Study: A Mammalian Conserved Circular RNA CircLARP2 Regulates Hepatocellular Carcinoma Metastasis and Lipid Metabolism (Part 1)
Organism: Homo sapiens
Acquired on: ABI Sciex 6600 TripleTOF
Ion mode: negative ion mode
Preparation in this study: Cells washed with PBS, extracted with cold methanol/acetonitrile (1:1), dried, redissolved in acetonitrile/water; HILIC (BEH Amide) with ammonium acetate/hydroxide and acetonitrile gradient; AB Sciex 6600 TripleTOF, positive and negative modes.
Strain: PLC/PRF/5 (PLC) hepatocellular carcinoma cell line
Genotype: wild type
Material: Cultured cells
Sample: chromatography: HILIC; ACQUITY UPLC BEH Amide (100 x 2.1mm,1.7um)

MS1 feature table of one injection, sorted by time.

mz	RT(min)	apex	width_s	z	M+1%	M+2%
518.144	2.75	3.6e3	6	1	28	-
346.152	2.75	3.3e3	5	-	-	-
315.088	2.75	3.0e3	6	-	-	-
311.161	2.75	2.7e3	10	-	-	-
493.117	2.75	1.3e3	4	-	-	-
190.037	2.76	3.2e3	10	-	-	-
508.300	2.76	2.1e3	3	-	-	-
116.928	2.76	1.9e3	37	-	-	-
558.295	2.76	1.6e3	4	-	-	-
509.291	2.77	2.6e3	4	-	-	-
415.263	2.77	2.5e3	3	-	-	-
162.840	2.77	1.6e3	10	-	-	-
364.106	2.77	1.6e3	10	-	-	-
135.971	2.77	1.5e3	36	-	-	-
328.117	2.77	1.3e3	4	-	-	-
451.128	2.77	1.2e3	10	-	-	-
424.132	2.77	1.1e3	8	-	-	-
270.074	2.78	7.9e3	6	-	-	-
333.092	2.78	4.6e3	3	-	-	-
321.094	2.78	4.0e3	12	-	-	-
554.287	2.78	3.9e3	5	-	-	-
170.996	2.78	2.6e3	11	-	-	-
530.294	2.78	2.5e3	6	-	-	-
610.232	2.78	2.2e3	4	-	-	-
231.026	2.78	1.7e3	4	-	-	-
556.288	2.78	1.7e3	5	-	-	-
168.065	2.78	1.6e3	7	-	-	-
232.046	2.78	1.4e3	11	-	-	-
135.895	2.78	1.4e3	13	-	-	-
326.107	2.78	1.3e3	8	-	-	-
134.865	2.78	1.1e3	7	-	-	-
528.270	2.79	8.0e3	4	1	31	-
540.176	2.79	3.4e3	8	-	-	-
266.088	2.79	3.3e3	8	-	-	-
452.123	2.79	2.7e3	9	-	-	-
315.084	2.79	2.6e3	15	-	-	-
330.056	2.79	1.9e3	5	-	-	-
287.140	2.79	1.4e3	5	-	-	-
219.173	2.79	1.3e3	11	-	-	-
450.211	2.79	1.3e3	3	-	-	-
